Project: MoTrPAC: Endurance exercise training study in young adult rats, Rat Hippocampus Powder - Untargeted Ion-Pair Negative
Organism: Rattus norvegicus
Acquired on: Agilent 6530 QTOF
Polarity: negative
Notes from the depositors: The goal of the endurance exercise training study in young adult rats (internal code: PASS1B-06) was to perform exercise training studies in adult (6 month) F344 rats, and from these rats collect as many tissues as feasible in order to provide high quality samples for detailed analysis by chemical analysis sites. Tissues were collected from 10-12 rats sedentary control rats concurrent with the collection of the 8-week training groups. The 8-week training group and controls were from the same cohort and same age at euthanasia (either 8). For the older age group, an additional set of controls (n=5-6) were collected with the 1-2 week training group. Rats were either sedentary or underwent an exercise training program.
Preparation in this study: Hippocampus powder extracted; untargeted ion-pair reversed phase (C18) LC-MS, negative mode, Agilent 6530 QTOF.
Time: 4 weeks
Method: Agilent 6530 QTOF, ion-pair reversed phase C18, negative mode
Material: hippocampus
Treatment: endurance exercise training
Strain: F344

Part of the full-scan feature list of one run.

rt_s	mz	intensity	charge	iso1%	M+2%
510	263.023	1.1e3	-	-	-
510	64.422	1.0e3	-	-	-
510	64.745	1.0e3	-	-	-
510	103.739	9.7e2	-	-	-
511	61.617	3.5e3	-	-	-
511	61.696	3.3e3	-	-	-
511	61.063	3.2e3	-	-	-
511	79.209	2.7e3	-	-	-
511	89.836	2.3e3	-	-	-
511	61.776	2.3e3	-	-	-
511	89.651	2.1e3	-	-	-
511	63.293	2.0e3	-	-	-
511	81.871	1.8e3	-	-	-
511	83.187	1.7e3	-	-	-
511	81.752	1.7e3	-	-	-
511	74.189	1.6e3	-	-	-
511	63.615	1.6e3	-	-	-
511	61.538	1.6e3	-	-	-
511	319.037	1.6e3	-	-	-
511	60.954	1.5e3	-	-	-
511	62.385	1.3e3	-	-	-
511	80.447	1.3e3	-	-	-
511	1077.182	1.3e3	-	-	-
511	128.929	1.3e3	-	-	-
511	61.960	1.1e3	-	-	-
511	61.657	1.1e3	-	-	-
511	63.133	1.0e3	-	-	-
512	60.117	3.9e3	-	-	-
512	59.881	3.6e3	-	-	-
512	61.115	3.3e3	-	-	-
512	60.010	3.3e3	-	-	-
512	60.037	3.0e3	-	-	-
512	124.245	2.8e3	-	-	-
512	61.168	2.7e3	-	-	-
512	59.802	2.6e3	-	-	-
512	707.136	2.5e3	-	-	-
512	79.328	2.4e3	-	-	-
512	62.226	2.4e3	-	-	-
512	80.624	2.4e3	-	-	-
512	60.063	2.2e3	-	-	-
512	62.280	2.2e3	-	-	-
512	59.853	2.0e3	-	-	-
512	60.825	1.8e3	-	-	-
512	63.400	1.8e3	-	-	-
512	102.238	1.8e3	-	-	-
512	124.457	1.7e3	-	-	-
512	62.175	1.7e3	-	-	-
512	60.747	1.6e3	-	-	-
512	124.349	1.6e3	-	-	-
512	79.150	1.6e3	-	-	-
512	127.430	1.5e3	-	-	-
512	80.684	1.5e3	-	-	-
512	1097.104	1.4e3	-	-	-
512	125.411	1.4e3	-	-	-
512	62.442	1.3e3	-	-	-
512	100.937	1.3e3	-	-	-
512	62.016	1.3e3	-	-	-
512	102.040	1.2e3	-	-	-
512	1054.199	1.1e3	-	-	-
512	89.929	1.1e3	-	-	-
512	60.906	1.1e3	-	-	-
512	62.121	1.1e3	-	-	-
512	106.530	1.1e3	-	-	-
512	93.860	9.8e2	-	-	-
512	505.049	9.2e2	-	-	-
513	59.909	3.4e3	-	-	-
513	1056.188	3.2e3	-	-	-
513	80.564	2.7e3	-	-	-
513	61.009	2.4e3	-	-	-
513	80.505	2.4e3	-	-	-
513	78.961	2.2e3	-	-	-
513	61.221	2.2e3	-	-	-
513	897.118	1.8e3	-	-	-
513	63.535	1.6e3	-	-	-
513	103.676	1.6e3	-	-	-
513	63.506	1.5e3	-	-	-
513	100.872	1.4e3	-	-	-
513	51.228	1.3e3	-	-	-
513	60.195	1.3e3	-	-	-
513	75.136	1.3e3	-	-	-
513	63.561	1.2e3	-	-	-
513	125.728	1.2e3	-	-	-
513	126.792	1.2e3	-	-	-
513	102.304	1.2e3	-	-	-
513	61.737	1.1e3	-	-	-
513	458.069	1.1e3	-	-	-
513	62.494	1.1e3	-	-	-
513	64.693	1.0e3	-	-	-
514	813.074	3.8e3	1	36	-
514	888.633	3.8e3	2	58	-
514	1160.141	3.5e3	1	40	-
514	81.813	2.3e3	-	-	-
514	793.046	2.2e3	-	-	-
514	885.624	2.2e3	-	-	-
514	61.856	2.0e3	-	-	-
514	1098.100	2.0e3	-	-	-
514	62.334	1.9e3	-	-	-
514	1071.153	1.8e3	-	-	-
514	91.700	1.7e3	-	-	-
514	53.003	1.4e3	-	-	-
